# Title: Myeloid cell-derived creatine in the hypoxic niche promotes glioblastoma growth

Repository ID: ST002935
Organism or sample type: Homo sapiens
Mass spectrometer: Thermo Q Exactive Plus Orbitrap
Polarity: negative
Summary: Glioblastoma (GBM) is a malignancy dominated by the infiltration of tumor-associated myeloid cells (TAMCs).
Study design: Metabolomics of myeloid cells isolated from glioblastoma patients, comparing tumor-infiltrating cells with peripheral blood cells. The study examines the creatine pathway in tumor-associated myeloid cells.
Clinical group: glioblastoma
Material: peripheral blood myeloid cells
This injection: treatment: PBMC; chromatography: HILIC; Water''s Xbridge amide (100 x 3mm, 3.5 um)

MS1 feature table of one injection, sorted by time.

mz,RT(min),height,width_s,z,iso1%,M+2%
390.0542,12.47,2.1e5,10,-,-,-
431.0006,12.47,1.8e5,10,-,-,-
855.0289,12.47,1.7e5,12,-,-,-
389.0111,12.47,1.4e5,10,-,-,-
437.9987,12.47,1.2e5,6,-,-,-
96.9447,12.47,1.1e5,30,-,-,-
82.2597,12.47,6.5e4,12,-,-,-
681.0538,12.47,6.3e4,14,-,-,-
84.0094,12.47,5.6e4,30,-,-,-
113.0251,12.47,4.4e4,36,-,-,-
391.0656,12.50,1.1e5,28,-,-,-
96.8697,12.50,9.5e4,14,-,-,-
562.9403,12.50,8.7e4,26,-,-,-
141.0219,12.53,5.5e4,20,-,-,-
254.9590,12.56,1.2e5,52,-,-,-
89.0440,12.56,7.9e4,62,-,-,-
158.9950,12.56,4.8e4,48,-,-,-
195.0198,12.56,3.5e4,28,-,-,-
140.9719,12.56,2.6e4,121,-,-,-
96.9732,12.60,2.2e5,14,-,-,-
154.9752,12.60,1.1e5,8,-,-,-
91.0307,12.60,5.0e4,24,-,-,-
523.9986,12.60,4.6e4,18,-,-,-
119.0808,12.60,4.5e4,56,-,-,-
72.9932,12.60,2.4e4,8,-,-,-
194.9373,12.63,2.5e5,24,-,-,-
88.9883,12.63,2.3e5,109,-,-,-
166.9753,12.63,2.3e5,10,-,-,-
510.8596,12.63,1.7e5,26,-,-,-
118.0510,12.63,1.6e5,188,-,-,-
278.9498,12.63,1.5e5,18,-,-,-
488.8774,12.63,9.9e4,16,-,-,-
290.9678,12.63,8.0e4,8,-,-,-
314.8805,12.63,7.6e4,56,-,-,-
646.7947,12.63,7.0e4,42,-,-,-
608.8374,12.63,6.0e4,10,-,-,-
138.9707,12.63,3.2e4,52,-,-,-
294.9279,12.66,9.5e4,18,-,-,-
376.9274,12.66,5.7e4,20,-,-,-
512.8227,12.66,4.9e4,22,-,-,-
113.0357,12.70,3.5e4,46,-,-,-
194.8736,12.70,2.9e4,26,-,-,-
96.9602,12.73,2.0e5,22,-,-,-
141.0227,12.73,6.2e4,16,-,-,-
214.8921,12.73,3.2e4,24,-,-,-
638.8071,12.73,3.2e4,12,-,-,-
180.9771,12.73,2.1e4,26,-,-,-
187.0015,12.73,2.0e4,14,-,-,-
87.0090,12.76,2.4e5,151,-,-,-
196.8950,12.76,2.3e5,42,-,-,-
526.8331,12.76,1.3e5,20,-,-,-
548.8150,12.76,1.2e5,36,-,-,-
334.8802,12.76,1.0e5,26,-,-,-
91.0313,12.76,6.7e4,30,-,-,-
423.1617,12.76,4.4e4,18,-,-,-
145.0143,12.76,3.4e4,30,-,-,-
149.0608,12.76,2.8e4,24,-,-,-
99.0087,12.76,2.2e4,14,-,-,-
69.0095,12.80,1.2e5,115,-,-,-
184.9858,12.80,1.1e5,26,-,-,-
434.8650,12.80,1.1e5,48,-,-,-
141.0112,12.80,7.0e4,22,-,-,-
82.0302,12.80,3.1e4,14,-,-,-
269.2121,12.80,2.4e4,26,-,-,-
289.0333,12.83,1.2e5,12,-,-,-
173.0821,12.83,2.6e4,18,-,-,-
564.7901,12.87,4.4e4,42,-,-,-
136.9646,12.87,2.1e4,34,-,-,-
119.0306,12.90,2.1e5,26,-,-,-
586.7718,12.90,5.6e4,16,-,-,-
272.9240,12.90,5.4e4,65,-,-,-
236.9028,12.90,4.8e4,42,-,-,-
176.9438,12.90,4.4e4,34,-,-,-
126.0561,12.90,3.6e4,34,-,-,-
146.0824,12.90,3.0e4,42,-,-,-
112.9373,12.90,2.9e4,20,-,-,-
259.0224,12.93,1.3e5,14,-,-,-
276.9499,12.93,9.0e4,64,-,-,-
96.8684,12.93,8.9e4,14,-,-,-
118.8976,12.93,8.4e4,24,-,-,-
357.0001,12.93,5.8e4,14,-,-,-
171.0664,12.93,3.0e4,28,-,-,-
592.7797,12.93,3.0e4,42,-,-,-
242.1764,12.93,1.9e4,24,-,-,-
450.8389,12.97,1.2e5,65,-,-,-
352.8905,12.97,6.2e4,26,-,-,-
466.8129,12.97,5.4e4,42,-,-,-
198.9758,12.97,3.8e4,34,-,-,-
404.0541,12.97,3.5e4,62,-,-,-
684.7525,12.97,3.0e4,30,-,-,-
395.1307,12.97,2.4e4,20,-,-,-
262.9964,12.97,2.0e4,12,-,-,-
554.8251,13.00,3.9e4,32,-,-,-
140.9730,13.00,2.5e4,18,-,-,-
190.0181,13.03,2.1e4,12,-,-,-
402.9957,13.07,1.4e5,14,-,-,-
352.8617,13.07,1.2e5,77,-,-,-
119.0007,13.07,9.8e4,50,-,-,-
570.7984,13.07,7.4e4,20,-,-,-
96.9958,13.07,7.0e4,28,-,-,-
472.8209,13.07,6.7e4,73,-,-,-
223.0824,13.07,3.9e4,105,-,-,-
144.0304,13.07,3.3e4,36,-,-,-
227.2018,13.07,3.1e4,34,-,-,-
128.0718,13.07,2.8e4,18,-,-,-
205.0357,13.07,2.7e4,22,-,-,-
165.0670,13.07,2.6e4,36,-,-,-
104.0352,13.07,2.5e4,32,-,-,-
215.0149,13.10,3.4e4,16,-,-,-
238.9813,13.10,3.0e4,77,-,-,-
332.8782,13.13,2.5e4,12,-,-,-
257.1144,13.13,2.2e4,18,-,-,-
149.5868,13.13,1.8e4,18,-,-,-
118.8994,13.17,5.3e4,32,-,-,-
158.0096,13.17,2.4e4,14,-,-,-
368.8359,13.20,5.3e4,65,-,-,-
203.0233,13.20,3.6e4,91,-,-,-
140.9862,13.20,3.3e4,58,-,-,-
608.7540,13.20,3.2e4,38,-,-,-
120.0567,13.20,2.9e4,16,-,-,-
214.8919,13.20,2.4e4,16,-,-,-
119.0306,13.24,2.1e5,83,-,-,-
154.9283,13.24,1.3e5,159,-,-,-
102.0196,13.24,8.5e4,252,-,-,-
91.0312,13.24,5.6e4,18,-,-,-
87.0454,13.24,2.8e4,24,-,-,-
136.0405,13.24,2.7e4,22,-,-,-
108.9020,13.24,2.1e4,12,-,-,-
157.1234,13.27,3.2e4,75,-,-,-
135.9711,13.27,3.1e4,28,-,-,-
99.0086,13.27,2.0e4,30,-,-,-
106.0227,13.27,1.9e4,18,-,-,-
356.9999,13.30,1.3e5,10,-,-,-
119.0200,13.30,4.7e4,63,-,-,-
191.0245,13.30,2.8e4,8,-,-,-
99.0082,13.30,1.9e4,16,-,-,-
136.8918,13.34,3.4e4,137,-,-,-
145.0143,13.34,3.4e4,99,-,-,-
82.0301,13.34,3.1e4,32,-,-,-
120.0414,13.34,2.5e4,32,-,-,-
99.0198,13.34,2.4e4,20,-,-,-
86.0252,13.34,2.1e4,75,-,-,-
374.8443,13.34,2.1e4,14,-,-,-
205.0357,13.34,1.8e4,14,-,-,-
85.0047,13.37,5.8e4,70,-,-,-
307.0803,13.37,2.8e4,12,-,-,-
510.7763,13.37,2.5e4,10,-,-,-
74.0330,13.40,2.0e4,26,-,-,-
96.9729,13.44,9.2e4,28,-,-,-
186.9651,13.44,5.2e4,69,-,-,-
456.8468,13.44,3.9e4,56,-,-,-
112.9993,13.44,2.3e4,26,-,-,-
119.0003,13.47,9.1e4,32,-,-,-
248.0235,13.47,3.0e4,44,-,-,-
144.0456,13.47,2.5e4,36,-,-,-
87.0202,13.47,1.5e4,18,-,-,-
98.9737,13.50,1.2e5,20,-,-,-
197.0933,13.50,2.7e4,24,-,-,-
151.0513,13.50,2.4e4,14,-,-,-
97.0035,13.50,2.1e4,67,-,-,-
201.0256,13.54,2.0e5,197,1,15,-
141.0193,13.54,1.4e5,10,-,-,-
119.0706,13.54,9.4e4,28,-,-,-
143.0544,13.54,2.2e4,16,-,-,-
125.0245,13.54,2.0e4,42,-,-,-
116.9830,13.57,8.5e4,99,-,-,-
145.0871,13.57,2.2e4,8,-,-,-
119.0450,13.57,2.2e4,10,-,-,-
115.0037,13.61,8.7e4,127,-,-,-
91.0312,13.61,6.4e4,34,-,-,-
194.9606,13.61,5.8e4,10,-,-,-
311.1689,13.61,3.9e4,113,-,-,-
161.0092,13.61,2.7e4,24,-,-,-
154.9950,13.61,2.6e4,16,-,-,-
99.0199,13.61,2.0e4,14,-,-,-
302.0520,13.64,2.0e5,8,-,-,-
418.0398,13.64,1.1e5,8,-,-,-
141.0227,13.64,4.8e4,40,-,-,-
259.9708,13.64,3.9e4,42,-,-,-
335.9659,13.64,2.8e4,28,-,-,-
112.9373,13.64,1.6e4,16,-,-,-
237.9888,13.67,2.0e5,36,-,-,-
119.1720,13.67,8.8e4,22,-,-,-
96.9444,13.67,4.5e4,14,-,-,-
118.0300,13.67,2.9e4,79,-,-,-
94.0388,13.67,2.6e4,14,-,-,-
108.9020,13.67,2.3e4,46,-,-,-
335.0516,13.67,2.1e4,22,-,-,-
217.9892,13.67,2.1e4,28,-,-,-
119.0419,13.71,6.7e4,36,-,-,-
222.0150,13.71,5.1e4,28,-,-,-
135.9711,13.71,4.0e4,26,-,-,-
171.0776,13.71,2.6e4,36,-,-,-
141.1937,13.71,2.2e4,16,-,-,-
171.1392,13.71,1.9e4,28,-,-,-
227.1652,13.71,1.7e4,12,-,-,-
89.1133,13.71,1.4e4,12,-,-,-
119.0403,13.74,1.6e5,12,-,-,-
98.9736,13.74,9.9e4,20,-,-,-
275.9449,13.74,4.3e4,26,-,-,-
